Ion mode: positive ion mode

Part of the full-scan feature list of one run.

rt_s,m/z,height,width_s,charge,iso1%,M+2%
1048,677.667,1.3e2,17,-,-,-
1048,497.402,9.6e1,4,-,-,-
1048,533.373,7.5e1,8,-,-,-
1049,652.674,1.8e2,6,-,-,-
1049,583.595,1.6e2,11,-,-,-
1049,663.664,1.6e2,5,-,-,-
1049,738.651,9.6e1,5,-,-,-
1049,514.537,9.3e1,21,-,-,-
1049,368.318,9.1e1,3,-,-,-
1049,354.306,7.4e1,4,-,-,-
1049,485.499,6.5e1,5,-,-,-
1049,617.581,1.7e2,5,-,-,-
1049,682.613,1.6e2,4,-,-,-
1049,587.527,1.6e2,4,-,-,-
1049,700.660,1.5e2,7,-,-,-
1049,645.498,9.7e1,8,-,-,-
1050,483.463,1.7e2,10,-,-,-
1050,417.320,1.4e2,8,-,-,-
1050,556.579,9.7e1,4,-,-,-
1050,691.697,9.2e1,7,-,-,-
1050,954.612,7.9e1,4,-,-,-
1050,498.505,2.0e2,8,-,-,-
1050,666.680,1.7e2,10,-,-,-
1050,437.390,1.5e2,5,-,-,-
1050,720.733,7.3e1,9,-,-,-
1050,369.325,5.8e1,9,-,-,-
1051,712.635,2.0e2,14,-,-,-
1051,515.438,1.7e2,5,-,-,-
1051,555.460,1.3e2,5,-,-,-
1051,687.654,1.1e2,9,-,-,-
1051,730.712,8.7e1,20,-,-,-
1051,708.633,8.3e1,6,-,-,-
1051,756.622,7.8e1,5,-,-,-
1051,681.705,5.2e1,4,-,-,-
1051,652.668,2.0e2,18,1,48,-
1051,470.469,1.7e2,25,-,-,-
1051,657.576,1.7e2,7,-,-,-
1051,426.408,1.4e2,17,-,-,-
1051,403.313,7.9e1,4,-,-,-
1051,752.673,6.4e1,4,-,-,-
1052,597.502,1.8e2,17,-,-,-
1052,514.439,1.8e2,13,-,-,-
1052,472.392,1.1e2,4,-,-,-
1052,701.678,7.3e1,9,-,-,-
1052,676.533,6.1e1,5,-,-,-
1052,335.282,1.1e2,11,-,-,-
1052,672.519,1.0e2,4,-,-,-
1052,458.374,9.4e1,20,-,-,-
1052,428.424,8.9e1,16,-,-,-
1052,338.345,8.0e1,18,-,-,-
1052,382.343,7.8e1,7,-,-,-
1052,956.640,7.8e1,5,-,-,-
1052,663.467,6.1e1,4,-,-,-
1053,643.589,1.6e2,5,-,-,-
1053,398.373,1.2e2,20,-,-,-
1053,442.441,1.1e2,6,-,-,-
1053,427.400,9.4e1,9,-,-,-
1053,917.703,7.7e1,3,-,-,-
1053,744.588,7.4e1,8,-,-,-
1053,499.514,7.1e1,5,-,-,-
1053,368.324,6.8e1,3,-,-,-
1053,413.393,6.6e1,8,-,-,-
1053,367.312,5.8e1,8,-,-,-
1053,690.683,1.9e2,19,-,-,-
1053,513.421,1.9e2,40,-,-,-
1053,599.529,1.8e2,9,-,-,-
1053,425.384,1.5e2,16,-,-,-
1053,499.409,1.4e2,6,-,-,-
1053,435.378,1.3e2,5,-,-,-
1053,652.559,1.1e2,6,-,-,-
1053,746.577,1.1e2,5,-,-,-
1053,500.517,7.6e1,6,-,-,-
1053,734.739,6.3e1,7,-,-,-
1053,984.862,5.9e1,4,-,-,-
1053,938.772,5.2e1,5,-,-,-
1053,404.330,4.9e1,7,-,-,-
1054,643.575,1.8e2,6,-,-,-
1054,732.569,1.7e2,15,-,-,-
1054,497.488,1.6e2,15,-,-,-
1054,716.698,1.2e2,49,1,65,88
1054,740.655,1.2e2,6,-,-,-
1054,609.495,8.6e1,7,-,-,-
1054,695.590,7.2e1,4,-,-,-
1054,904.728,6.5e1,3,-,-,-
1054,631.590,1.8e2,7,-,-,-
1054,682.619,1.6e2,5,-,-,-
1054,597.614,1.5e2,4,-,-,-
1054,601.549,1.4e2,7,-,-,-
1054,455.429,1.3e2,7,-,-,-
1054,666.570,1.2e2,12,-,-,-
1054,629.588,1.1e2,4,-,-,-
1054,691.534,6.9e1,4,-,-,-
1054,352.308,6.6e1,6,-,-,-
1054,367.322,5.9e1,12,-,-,-
1055,489.416,2.0e2,8,-,-,-
1055,441.420,1.2e2,6,-,-,-
1055,584.617,1.2e2,4,-,-,-
1055,623.510,8.9e1,5,-,-,-
1055,102.131,1.9e2,82,-,-,-
1055,484.487,1.7e2,15,1,47,-
1055,724.639,1.1e2,12,-,-,-
1055,523.857,9.3e1,16,-,-,-
1055,406.341,9.2e1,19,-,-,-
1055,414.408,7.3e1,25,-,-,-
1055,752.658,7.3e1,4,-,-,-
1055,471.469,6.1e1,4,-,-,-
1055,746.739,5.7e1,6,-,-,-
1056,651.662,1.5e2,6,-,-,-
1056,696.617,1.4e2,13,-,-,-
1056,675.651,1.2e2,5,-,-,-
1056,569.590,1.2e2,6,-,-,-
1056,542.566,1.0e2,15,-,-,-
1056,482.829,7.6e1,5,-,-,-
1056,772.619,7.2e1,4,-,-,-
1056,712.636,1.7e2,4,-,-,-
1056,583.602,1.6e2,13,-,-,-
1056,659.620,1.3e2,5,-,-,-
1056,728.579,9.3e1,7,-,-,-
1056,719.559,9.2e1,4,-,-,-
1056,354.301,7.5e1,4,-,-,-
1057,776.233,1.8e2,3,-,-,-
1057,777.230,1.4e2,3,-,-,-
1057,273.173,1.0e2,31,-,-,-
1057,528.554,1.0e2,13,-,-,-
1057,706.712,9.2e1,4,-,-,-
1057,430.339,8.5e1,14,-,-,-
1057,754.681,7.5e1,5,-,-,-
1057,459.359,1.8e2,12,-,-,-
1057,357.264,1.7e2,5,-,-,-
1057,675.525,1.3e2,12,-,-,-
1057,469.366,1.1e2,9,-,-,-
1057,745.586,8.6e1,7,-,-,-
1057,704.557,8.5e1,3,-,-,-
1057,693.691,8.2e1,3,-,-,-
1057,711.638,7.8e1,5,-,-,-
1057,730.713,7.2e1,3,-,-,-
1058,585.500,2.1e2,15,-,-,-
1058,688.662,2.0e2,7,-,-,-
1058,357.268,1.8e2,17,-,-,-
1058,446.359,1.5e2,6,-,-,-
1058,584.608,1.2e2,5,-,-,-
1058,733.562,1.2e2,19,-,-,-
1058,581.480,1.1e2,7,-,-,-
1058,444.358,1.1e2,16,-,-,-
1058,413.284,7.8e1,8,-,-,-
1058,877.667,6.6e1,6,-,-,-
1058,816.646,5.7e1,6,-,-,-
1058,613.538,1.8e2,4,-,-,-
1058,393.323,1.3e2,15,-,-,-
1058,714.681,1.2e2,8,-,-,-
1058,679.691,9.9e1,14,-,-,-
1058,701.534,9.6e1,3,-,-,-
1058,691.686,8.8e1,10,-,-,-
1058,723.615,8.4e1,3,-,-,-
1058,511.398,7.6e1,6,-,-,-
1058,667.701,7.4e1,4,-,-,-
1058,313.239,7.2e1,7,-,-,-
1059,597.613,1.6e2,9,-,-,-
1059,726.652,1.5e2,13,-,-,-
1059,703.550,1.1e2,11,-,-,-
1059,383.342,9.2e1,7,-,-,-
1059,455.351,8.7e1,2,-,-,-
1059,652.675,1.7e2,5,-,-,-
1059,583.486,1.5e2,4,-,-,-
1059,721.489,1.1e2,6,1,72,-
1059,528.547,8.2e1,3,-,-,-
1059,470.371,8.0e1,4,-,-,-
1059,705.703,7.1e1,9,-,-,-
1060,692.685,1.6e2,6,-,-,-
1060,673.636,1.5e2,6,-,-,-
1060,710.638,1.2e2,3,-,-,-
1060,539.433,1.0e2,11,-,-,-
1060,497.388,9.7e1,11,-,-,-
1060,747.575,9.5e1,5,-,-,-
1060,728.699,8.5e1,5,-,-,-
1060,489.335,8.5e1,7,-,-,-
1060,703.696,8.4e1,8,-,-,-
1060,686.649,1.9e2,5,-,-,-
1060,569.472,1.5e2,4,-,-,-
1060,685.599,1.5e2,4,-,-,-
1060,512.411,1.5e2,5,-,-,-
1060,587.390,1.3e2,5,-,-,-
1060,661.504,1.1e2,13,-,-,-
1060,458.383,8.0e1,5,-,-,-
1060,645.498,7.9e1,9,-,-,-
1061,467.437,1.9e2,3,-,-,-
1061,610.520,1.4e2,5,-,-,-
1061,569.581,1.3e2,2,-,-,-
1061,705.534,9.8e1,5,-,-,-
1061,755.580,8.3e1,10,-,-,-
1061,773.614,6.6e1,4,-,-,-
1061,699.665,5.9e1,4,-,-,-
1061,596.497,1.9e2,10,-,-,-
1061,443.340,1.6e2,18,-,-,-
1061,666.685,1.5e2,7,-,-,-
1061,441.413,1.5e2,5,-,-,-
1061,540.451,1.4e2,9,-,-,-
1061,471.374,1.2e2,17,-,-,-
1061,701.524,1.1e2,4,-,-,-
1061,711.624,8.8e1,5,-,-,-
1061,368.319,8.6e1,6,-,-,-
1061,738.673,6.9e1,3,-,-,-
1062,488.420,2.1e2,66,-,-,-
1062,675.658,1.4e2,6,-,-,-
1062,417.320,1.4e2,10,-,-,-
1062,427.401,9.3e1,6,-,-,-
1062,720.713,8.9e1,4,-,-,-
1062,525.413,8.5e1,9,-,-,-
1062,725.629,7.9e1,4,-,-,-
1062,693.701,6.4e1,3,-,-,-
1062,788.614,5.7e1,5,-,-,-
1062,688.670,2.1e2,8,-,-,-
1062,469.442,1.8e2,5,-,-,-
1062,483.464,1.6e2,4,-,-,-
1062,512.416,1.6e2,6,-,-,-
1062,625.647,1.6e2,20,-,-,-
1062,555.568,1.5e2,11,-,-,-
1062,702.685,1.4e2,16,1,58,-
1062,611.521,1.3e2,6,-,-,-
1062,954.625,6.8e1,6,-,-,-
1063,515.433,1.9e2,16,-,-,-
1063,422.375,1.8e2,67,-,-,-
1063,645.609,1.7e2,9,-,-,-
1063,595.492,1.5e2,12,-,-,-
1063,442.438,1.1e2,9,-,-,-
1063,511.404,1.0e2,4,-,-,-
1063,383.336,9.8e1,5,-,-,-
1063,313.244,7.4e1,7,-,-,-
1063,744.576,7.0e1,5,-,-,-
1063,687.544,6.3e1,4,-,-,-
1063,603.565,1.7e2,9,-,-,-
1063,611.630,1.6e2,13,-,-,-
1063,568.477,1.6e2,5,-,-,-
1063,434.378,1.6e2,63,-,-,-
1063,665.672,1.6e2,15,-,-,-
1063,692.699,1.4e2,8,-,-,-
1063,541.549,1.4e2,3,-,-,-
1063,702.542,1.3e2,18,-,-,-
1063,718.713,1.2e2,12,-,-,-
1063,713.628,1.1e2,4,-,-,-
1063,579.463,9.4e1,7,-,-,-
1063,382.345,7.8e1,9,-,-,-
1063,640.671,6.6e1,4,-,-,-
1064,686.640,2.1e2,6,-,-,-
1064,601.534,1.9e2,4,-,-,-
1064,439.402,1.9e2,13,-,-,-
1064,627.543,1.8e2,13,-,-,-
1064,514.444,1.8e2,5,-,-,-
1064,682.611,1.7e2,11,-,-,-
1064,661.644,1.7e2,11,-,-,-
1064,663.657,1.7e2,16,-,-,-
1064,673.645,1.4e2,11,-,-,-
1064,446.371,1.3e2,7,-,-,-
1064,472.389,1.1e2,7,-,-,-
1064,689.676,1.0e2,4,-,-,-
1064,469.357,9.7e1,3,-,-,-
1064,528.549,9.6e1,6,-,-,-
1064,381.330,8.7e1,8,-,-,-
1064,731.573,7.0e1,7,-,-,-
1064,367.321,6.8e1,6,-,-,-
1064,420.354,1.4e2,4,-,-,-
1064,703.554,1.3e2,5,-,-,-
1064,716.696,1.2e2,5,-,-,-
1064,483.376,1.2e2,5,-,-,-
1064,540.441,1.1e2,6,-,-,-
1064,567.459,1.1e2,17,-,-,-
1064,354.300,8.3e1,7,-,-,-
1064,790.591,7.3e1,7,-,-,-
1064,730.555,6.3e1,4,-,-,-
1065,690.680,1.9e2,9,-,-,-
1065,583.487,1.6e2,6,-,-,-
1065,500.423,1.5e2,22,-,-,-
1065,527.538,1.4e2,17,-,-,-
1065,669.592,1.3e2,4,-,-,-
1065,732.563,1.3e2,5,-,-,-
1065,444.357,1.1e2,4,-,-,-
1065,746.570,1.0e2,5,-,-,-
1065,680.606,9.5e1,5,-,-,-
1065,542.572,9.5e1,2,-,-,-
1065,623.512,9.4e1,4,-,-,-
1065,681.571,7.8e1,5,-,-,-
1065,744.588,7.2e1,4,-,-,-
1065,448.386,1.9e2,7,-,-,-
1065,668.615,1.8e2,7,-,-,-
1065,704.702,1.5e2,19,-,-,-
1065,675.652,1.5e2,3,-,-,-
1065,486.407,1.5e2,37,-,-,-
1065,703.544,1.4e2,8,1,62,-
1065,593.472,1.2e2,5,-,-,-
1065,432.352,1.1e2,5,-,-,-
1065,499.506,9.3e1,11,-,-,-
1065,414.413,7.3e1,4,-,-,-
1065,352.304,6.9e1,6,-,-,-
1065,923.733,6.8e1,4,-,-,-
1065,693.711,5.9e1,4,-,-,-
1065,936.762,5.7e1,4,-,-,-
1066,585.504,2.0e2,4,-,-,-
1066,617.579,1.9e2,12,-,-,-
1066,631.594,1.9e2,9,-,-,-
1066,459.364,1.8e2,8,-,-,-
1066,431.341,1.7e2,6,-,-,-
1066,435.373,1.7e2,66,-,-,-
1066,408.360,1.6e2,20,-,-,-
1066,677.673,1.6e2,7,-,-,-
1066,469.452,1.5e2,3,-,-,-
1066,680.698,1.2e2,11,-,-,-
1066,381.326,1.0e2,3,-,-,-
1066,730.717,9.6e1,5,-,-,-
1066,514.531,8.8e1,3,-,-,-
1066,511.397,8.5e1,4,-,-,-
1066,906.725,7.5e1,5,-,-,-
1066,745.590,7.2e1,3,-,-,-
1066,907.714,7.0e1,6,-,-,-
1066,470.369,6.5e1,3,-,-,-
1066,322.301,6.2e1,8,-,-,-
1066,409.356,2.0e2,19,-,-,-
1066,678.675,2.0e2,5,-,-,-
1066,599.523,1.9e2,5,-,-,-
1066,433.357,1.9e2,3,-,-,-
1066,712.634,1.9e2,3,-,-,-
1066,423.367,1.8e2,21,-,-,-
1066,474.405,1.8e2,16,-,-,-
1066,411.368,1.6e2,22,-,-,-
1066,668.599,1.6e2,4,-,-,-
1066,541.448,1.6e2,8,-,-,-
1066,514.435,1.6e2,2,-,-,-
1066,700.669,1.4e2,12,-,-,-
1066,569.586,1.3e2,5,-,-,-
1066,428.418,1.0e2,6,-,-,-
1066,598.632,9.3e1,7,-,-,-
1066,556.587,8.9e1,6,-,-,-
1066,217.110,8.3e1,18,-,-,-
1066,499.514,8.3e1,3,-,-,-
1066,413.383,8.1e1,7,-,-,-
1066,495.371,7.9e1,6,-,-,-
1066,418.340,7.8e1,18,-,-,-
1066,920.723,6.2e1,5,-,-,-
1067,407.338,2.0e2,4,-,-,-
1067,501.420,1.9e2,19,-,-,-
1067,447.367,1.9e2,14,-,-,-
1067,527.435,1.8e2,8,-,-,-
1067,513.421,1.7e2,12,-,-,-
1067,391.296,1.5e2,17,-,-,-
1067,582.489,1.2e2,3,-,-,-
1068,671.613,1.3e2,2,-,-,-
1068,525.858,1.2e2,4,-,-,-
1069,450.800,2.1e2,2,-,-,-
1069,463.815,1.9e2,2,-,-,-
1069,504.843,1.3e2,3,-,-,-
1069,482.830,1.1e2,5,-,-,-
1069,109.965,1.9e2,2,-,-,-
1069,115.971,1.6e2,2,-,-,-
1070,421.799,1.6e2,3,-,-,-
1070,158.010,1.5e2,11,-,-,-
1070,169.986,1.3e2,13,-,-,-
1070,398.764,7.7e1,5,-,-,-
1071,279.867,7.8e1,3,-,-,-
1071,499.694,4.3e1,4,-,-,-
1072,277.868,1.8e2,7,-,-,-
1072,163.998,6.6e1,6,-,-,-
1072,112.964,6.2e1,4,-,-,-
1072,170.975,6.1e1,4,-,-,-
1072,109.025,5.0e1,12,-,-,-
1072,151.958,2.0e2,8,-,-,-
1072,303.890,1.7e2,11,-,-,-
1072,241.891,1.0e2,7,-,-,-
1072,130.014,8.8e1,11,-,-,-
1072,326.892,6.8e1,4,-,-,-
1072,140.965,6.7e1,8,-,-,-
1072,330.884,5.4e1,5,-,-,-
1072,410.792,5.2e1,5,-,-,-
1072,139.997,5.0e1,6,-,-,-
1073,110.525,9.7e1,12,-,-,-
1073,102.018,5.6e1,18,-,-,-
1073,127.972,4.1e1,14,-,-,-
1073,153.959,1.6e2,9,-,-,-
1073,147.975,1.3e2,15,-,-,-
1073,183.993,9.2e1,3,-,-,-
1074,139.001,7.8e1,13,-,-,-
1074,201.005,6.7e1,9,-,-,-
1074,253.846,4.2e1,5,-,-,-
1074,297.887,1.5e2,8,-,-,-
1074,288.892,9.7e1,5,-,-,-
1074,276.901,7.4e1,4,-,-,-
1074,267.898,4.3e1,5,-,-,-
1075,256.887,1.1e2,6,-,-,-
1075,271.891,7.4e1,6,-,-,-
1075,260.886,6.8e1,11,-,-,-
1075,176.977,4.7e1,3,-,-,-
1075,131.976,4.3e1,21,-,-,-
1075,409.787,3.9e1,7,-,-,-
1075,247.949,7.6e1,12,-,-,-
1075,263.877,6.5e1,5,-,-,-
1076,142.969,1.9e2,18,-,-,-
1076,259.894,1.4e2,5,-,-,-
1076,254.865,6.9e1,10,-,-,-
1076,271.896,6.8e1,3,-,-,-
1076,305.888,6.0e1,4,-,-,-
1076,509.720,6.0e1,4,-,-,-
1076,159.975,1.8e2,20,-,-,-
